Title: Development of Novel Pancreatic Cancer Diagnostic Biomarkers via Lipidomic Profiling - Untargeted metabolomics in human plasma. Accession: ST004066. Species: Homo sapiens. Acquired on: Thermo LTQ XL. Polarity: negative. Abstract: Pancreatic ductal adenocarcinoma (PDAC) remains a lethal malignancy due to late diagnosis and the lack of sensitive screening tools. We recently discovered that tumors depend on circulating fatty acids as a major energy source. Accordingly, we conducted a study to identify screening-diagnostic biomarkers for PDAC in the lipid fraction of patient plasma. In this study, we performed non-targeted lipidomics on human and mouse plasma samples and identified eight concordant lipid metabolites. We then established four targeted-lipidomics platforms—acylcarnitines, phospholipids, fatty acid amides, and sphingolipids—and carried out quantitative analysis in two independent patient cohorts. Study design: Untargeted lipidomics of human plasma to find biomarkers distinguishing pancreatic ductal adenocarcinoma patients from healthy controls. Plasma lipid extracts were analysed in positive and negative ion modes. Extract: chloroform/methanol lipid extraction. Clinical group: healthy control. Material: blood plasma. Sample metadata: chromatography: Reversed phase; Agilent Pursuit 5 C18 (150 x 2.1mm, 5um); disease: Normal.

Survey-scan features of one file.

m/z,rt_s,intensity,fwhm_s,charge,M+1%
341.3,328,3.1e4,14,-,-
367.2,328,3.6e4,5,-,-
372.3,330,9.4e4,5,-,-
309.3,332,8.4e4,4,-,-
139.0,332,6.4e4,20,-,-
353.3,332,5.6e4,5,-,-
173.1,332,6.4e4,9,-,-
187.1,332,4.2e4,14,-,-
243.2,332,3.5e4,33,-,-
257.2,332,3.4e4,37,-,-
285.2,332,3.2e4,6,-,-
293.2,333,4.8e4,36,-,-
229.2,333,3.9e4,40,-,-
187.1,334,4.1e4,13,-,-
886.5,337,7.1e4,12,-,-
405.3,338,3.6e4,5,-,-
115.2,338,3.1e4,12,-,-
885.5,339,1.6e5,11,-,-
369.3,339,6.2e4,20,-,-
165.0,339,3.7e4,8,-,-
117.0,339,4.1e4,8,-,-
615.5,339,2.9e4,3,-,-
285.2,342,2.7e4,9,-,-
861.5,343,4.0e4,9,-,-
169.0,343,4.0e4,120,-,-
213.0,344,4.3e4,131,-,-
138.0,345,2.1e4,13,-,-
187.1,352,4.5e4,8,-,-
145.1,356,3.0e4,72,-,-
201.1,357,3.7e4,47,-,-
159.1,357,3.3e4,53,-,-
173.1,357,7.9e4,43,-,-
187.1,357,4.4e4,27,-,-
215.2,357,2.7e4,38,-,-
355.3,357,2.3e4,3,-,-
381.3,359,2.3e4,4,-,-
105.0,362,3.0e4,12,-,-
157.0,364,2.6e4,53,-,-
249.0,364,1.3e5,32,-,-
103.0,364,7.6e4,28,-,-
316.9,364,5.6e4,21,-,-
130.0,364,4.6e4,24,-,-
238.9,364,3.6e4,24,-,-
170.9,364,2.3e4,12,-,-
306.9,364,2.3e4,11,-,-
729.6,369,3.0e4,5,-,-
719.5,374,1.3e5,7,1,40
643.6,375,3.2e4,4,-,-
653.6,375,5.6e4,7,1,46
91.0,378,3.0e4,2,-,-
745.5,381,1.8e5,8,1,46
131.1,382,1.8e4,34,-,-
130.0,389,2.2e4,18,-,-
239.0,389,2.1e4,29,-,-
243.2,389,1.5e4,7,-,-
580.5,392,2.3e4,4,-,-
733.5,395,5.9e4,7,1,37
774.5,395,1.6e4,3,-,-
800.5,400,2.9e4,7,-,-
129.0,404,2.0e4,11,-,-
824.5,404,7.6e4,7,1,50
250.1,408,6.6e4,20,-,-
155.0,408,3.7e4,20,-,-
138.0,408,2.3e4,50,-,-
111.0,408,1.7e4,12,-,-
826.6,411,4.7e4,6,1,53
815.6,415,8.9e3,5,-,-
233.2,416,1.3e4,45,-,-
145.8,416,1.0e4,8,-,-
747.6,416,3.4e5,8,1,44
115.2,417,1.2e4,31,-,-
737.5,418,1.0e4,6,-,-
850.6,423,9.7e4,7,1,50
773.6,426,2.1e4,7,-,-
776.5,427,1.5e4,5,-,-
138.0,427,9.9e3,9,-,-
582.5,431,1.6e4,6,-,-
251.1,431,8.5e3,6,-,-
826.6,432,1.3e5,8,1,53
145.8,435,7.9e3,20,-,-
852.6,436,1.3e4,7,-,-
802.6,442,1.9e5,12,1,44
129.0,442,3.2e4,31,-,-
138.0,442,8.8e3,7,-,-
746.5,447,1.4e4,6,-,-
251.1,449,1.0e4,12,-,-
828.6,449,7.7e4,13,1,55
187.1,452,1.4e4,17,-,-
138.0,452,1.1e4,5,-,-
239.1,453,1.3e4,12,-,-
249.0,453,1.3e4,4,-,-
810.6,455,1.8e4,6,-,-
852.6,456,2.4e4,6,-,-
103.0,457,4.4e4,6,-,-
111.0,457,1.9e4,33,-,-
722.5,460,3.7e5,4,1,42
115.2,460,3.7e4,12,-,-
145.8,460,3.0e4,9,-,-
495.3,461,7.2e4,11,-,-
469.3,461,5.5e4,11,-,-
395.4,461,2.8e4,8,-,-
423.4,461,2.7e4,5,-,-
748.5,463,5.7e5,8,1,48
113.0,464,1.9e6,8,1,2
130.0,466,5.2e4,6,-,-
698.5,467,1.2e5,4,1,40
181.0,467,6.4e4,10,-,-
249.0,467,4.3e4,8,-,-
127.0,467,4.0e4,12,-,-
344.0,467,4.0e4,12,-,-
581.5,467,3.2e4,4,-,-
381.4,467,2.8e4,8,-,-
139.0,467,2.7e4,6,-,-
157.0,467,4.5e4,10,-,-
724.5,467,4.3e4,4,-,-
293.2,467,3.0e4,6,-,-
812.6,470,3.9e4,7,1,48
816.6,472,1.4e4,4,-,-
138.0,472,1.1e4,6,-,-
775.6,475,7.5e4,6,1,45
250.1,475,6.3e4,117,-,-
838.6,475,2.5e4,6,1,50
239.1,475,1.3e4,6,-,-
778.6,478,2.8e4,7,1,42
878.6,479,2.4e4,8,1,49
804.6,485,1.6e5,11,1,48
129.0,485,3.1e4,46,-,-
111.0,488,2.3e4,51,-,-
854.6,493,9.9e4,10,1,43
766.5,495,1.4e4,7,-,-
251.1,498,8.9e3,19,-,-
115.2,501,1.1e4,29,-,-
145.8,501,9.7e3,7,-,-
233.2,504,1.1e4,45,-,-
103.0,505,3.7e4,34,-,-
830.6,506,1.4e5,16,1,49
774.5,511,1.7e4,8,-,-
157.0,517,1.5e4,7,-,-
239.1,517,1.5e4,30,-,-
219.0,517,1.2e4,7,-,-
316.9,518,1.5e4,6,-,-
175.0,518,1.3e4,7,-,-
229.2,518,1.1e4,13,-,-
750.5,524,6.1e4,9,1,48
233.2,525,1.1e4,9,-,-
91.0,528,1.8e4,66,-,-
856.6,530,3.2e4,13,1,54
790.6,533,1.7e4,8,-,-
131.1,533,1.3e4,52,-,-
219.0,533,1.3e4,16,-,-
138.0,533,2.0e4,51,-,-
111.0,533,1.5e4,14,-,-
159.1,534,2.1e4,47,-,-
201.1,534,1.5e4,52,-,-
726.5,540,1.6e4,6,-,-
239.0,540,1.4e4,11,-,-
229.2,540,1.2e4,8,-,-
130.0,540,1.7e4,23,-,-
103.0,541,3.1e4,32,-,-
249.0,543,7.4e4,29,-,-
316.9,543,2.6e4,27,-,-
157.0,543,2.1e4,29,-,-
175.0,543,1.6e4,20,-,-
840.6,544,1.1e4,5,-,-
803.6,551,5.1e4,10,1,43
239.0,551,1.3e4,17,-,-
219.0,558,1.0e4,5,-,-
111.0,560,1.8e4,30,-,-
127.0,560,1.2e4,25,-,-
832.6,561,4.3e4,13,1,47
829.6,561,2.6e4,22,1,51
129.0,561,2.0e4,35,-,-
855.7,567,4.6e4,14,-,-
233.2,567,1.0e4,10,-,-
856.7,569,2.5e4,15,-,-
91.0,569,1.9e4,36,-,-
113.0,582,5.8e5,71,-,-
103.0,582,5.7e4,66,-,-
145.1,582,2.4e4,81,-,-
157.0,582,2.3e4,67,-,-
138.0,582,2.1e4,79,-,-
105.0,582,2.0e4,16,-,-
306.9,585,1.6e4,15,-,-
384.9,585,1.6e4,15,-,-
690.6,594,1.5e4,6,-,-
817.6,600,1.5e4,7,-,-
384.9,604,1.4e4,14,-,-
170.9,604,1.9e4,37,-,-
306.9,604,1.5e4,6,-,-
843.7,615,1.8e4,8,-,-
159.1,620,2.3e4,74,-,-
201.1,624,2.3e4,67,-,-
229.2,624,1.9e4,63,-,-
215.2,624,1.6e4,32,-,-
293.2,625,1.7e4,14,-,-
105.0,629,2.0e4,14,-,-
130.0,632,3.9e4,62,-,-
384.9,632,2.4e4,18,-,-
227.0,632,1.8e4,11,-,-
316.9,633,7.1e4,21,-,-
238.9,633,3.4e4,21,-,-
249.0,634,1.5e5,64,-,-
181.0,634,1.4e5,67,-,-
306.9,634,2.1e4,17,-,-
170.9,634,1.9e4,19,-,-
175.0,635,3.3e4,31,-,-
243.0,635,1.7e4,24,-,-
831.7,645,5.0e4,16,-,-
115.2,647,1.1e4,4,-,-
857.7,648,8.7e4,19,1,49
832.7,648,2.5e4,16,-,-
111.0,649,2.4e4,29,-,-
129.0,649,2.4e4,21,-,-
127.0,649,1.4e4,14,-,-
201.1,662,1.5e4,25,-,-
159.1,663,1.8e4,26,-,-
692.6,678,4.6e4,14,1,44
666.6,678,3.9e4,13,1,44
384.9,686,2.7e4,32,-,-
306.9,691,2.5e4,33,-,-
138.0,694,1.7e4,8,-,-
692.6,703,2.1e4,8,-,-
201.1,704,2.0e4,58,-,-
845.7,709,2.7e4,13,-,-
159.1,709,2.0e4,58,-,-
138.0,709,2.0e4,34,-,-
316.9,738,9.1e4,54,-,-
238.9,738,4.8e4,56,-,-
384.9,738,3.7e4,49,-,-
306.9,738,2.8e4,53,-,-
170.9,739,2.5e4,100,-,-
344.0,739,1.9e4,6,-,-
680.6,743,1.9e4,7,-,-
130.0,752,7.0e4,54,-,-
105.0,752,2.6e4,95,-,-
157.0,770,2.1e4,170,-,-
859.7,779,3.3e4,14,1,52
138.0,787,2.1e4,35,-,-
187.1,788,3.0e4,156,-,-
159.1,788,2.3e4,57,-,-
201.1,788,2.2e4,54,-,-
229.2,788,1.9e4,29,-,-
240.9,809,1.6e4,9,-,-
694.6,812,3.8e4,15,1,48
684.6,818,2.6e4,13,-,-
240.9,826,1.7e4,17,-,-
145.1,837,1.7e4,25,-,-
138.0,874,1.6e4,6,-,-
240.9,895,2.0e4,85,-,-
138.0,907,1.9e4,32,-,-
173.1,919,5.6e4,218,-,-
187.1,919,2.9e4,198,-,-
201.1,919,2.0e4,50,-,-
145.1,926,2.4e4,80,-,-
159.1,926,2.4e4,77,-,-
233.2,931,1.6e4,6,-,-
138.0,962,1.9e4,7,-,-
138.0,972,1.8e4,9,-,-
201.1,978,1.9e4,12,-,-
159.1,980,1.7e4,12,-,-
310.9,995,1.7e4,6,-,-
119.9,1029,4.5e4,29,-,-
228.9,1034,2.2e4,11,-,-
147.0,1038,8.2e4,29,-,-
344.0,1047,4.5e4,17,-,-
249.0,1049,5.5e5,15,-,-
316.9,1049,3.0e5,11,-,-
238.9,1049,1.3e5,44,-,-
384.9,1049,1.1e5,12,-,-
306.9,1049,8.2e4,28,-,-
105.0,1049,7.2e4,18,-,-
170.9,1049,6.1e4,44,-,-
362.9,1054,1.0e5,9,-,-
378.9,1054,8.4e4,10,-,-
155.0,1054,1.7e5,60,-,-
310.9,1054,1.7e5,18,-,-
295.0,1054,1.5e5,13,-,-
227.0,1056,3.6e5,11,-,-
273.0,1057,7.6e4,3,-,-
159.0,1058,5.7e5,9,-,-
288.9,1058,1.6e5,5,-,-
161.0,1058,8.6e4,8,-,-
164.9,1059,1.6e5,55,-,-
304.9,1059,1.4e5,5,-,-
148.9,1059,9.3e4,5,-,-
216.9,1059,8.1e4,5,-,-
191.9,1059,8.0e4,18,-,-
232.9,1060,8.4e4,38,-,-
129.0,1064,6.2e4,4,-,-
91.0,1078,2.2e5,6,-,-
147.0,1078,1.5e5,58,-,-
119.9,1078,1.0e5,51,-,-
344.0,1079,1.2e5,54,-,-
91.0,1091,2.1e5,10,-,-
169.0,1098,5.0e4,14,-,-
97.0,1108,7.3e4,12,-,-
169.0,1111,4.7e4,5,-,-
91.0,1121,4.5e5,6,-,-
91.0,1128,4.9e5,4,-,-
232.9,1128,7.0e4,34,-,-
306.9,1141,7.4e4,7,-,-
91.0,1145,6.5e5,6,-,-
232.9,1147,6.0e4,5,-,-
378.9,1151,5.1e4,4,-,-
169.0,1163,5.2e4,29,-,-
232.9,1165,4.1e4,6,-,-
378.9,1168,5.0e4,8,-,-
91.0,1178,4.9e5,5,-,-
